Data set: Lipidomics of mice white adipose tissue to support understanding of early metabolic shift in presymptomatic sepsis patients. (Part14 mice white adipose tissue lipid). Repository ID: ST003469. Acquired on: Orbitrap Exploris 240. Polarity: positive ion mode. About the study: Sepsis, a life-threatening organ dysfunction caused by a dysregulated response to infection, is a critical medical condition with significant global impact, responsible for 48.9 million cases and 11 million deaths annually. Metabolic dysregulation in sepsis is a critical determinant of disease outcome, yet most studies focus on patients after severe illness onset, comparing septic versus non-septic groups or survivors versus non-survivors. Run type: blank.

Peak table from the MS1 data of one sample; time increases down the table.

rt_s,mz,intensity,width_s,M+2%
494,705.213,1.6e5,8,-
494,1000.272,1.4e5,5,-
494,646.473,1.3e5,5,-
494,1221.200,5.9e5,8,-
494,1220.199,4.7e5,13,-
494,1223.199,4.2e5,8,-
494,758.223,2.2e5,23,-
494,1207.184,1.6e5,7,73
494,1170.132,1.4e5,7,-
494,837.216,1.3e5,7,-
495,373.098,1.6e5,77,-
495,741.195,1.5e6,8,54
495,1161.233,2.3e5,9,-
495,988.216,2.2e5,14,-
496,804.265,1.2e6,8,62
496,797.162,3.9e5,9,61
496,781.187,3.5e5,9,58
496,832.295,1.6e5,9,-
497,986.222,2.5e5,15,-
497,782.078,1.4e5,5,-
497,722.274,1.4e5,7,-
497,1104.171,7.2e5,9,105
497,984.235,1.5e5,14,-
498,1160.233,2.2e5,9,-
499,728.266,3.3e5,8,-
499,985.236,1.8e5,14,-
500,967.281,3.1e5,7,-
500,968.266,3.0e5,7,42
501,966.281,2.9e5,7,-
502,805.225,1.6e5,14,36
502,730.266,1.6e5,7,-
503,940.229,1.9e5,9,77
503,804.221,1.8e5,7,-
504,837.199,2.6e5,13,-
505,864.231,1.7e5,11,63
506,838.197,2.1e5,12,28
507,836.198,3.1e5,15,-
509,702.212,4.3e5,6,54
512,1044.204,2.6e5,9,-
513,596.169,7.0e5,8,39
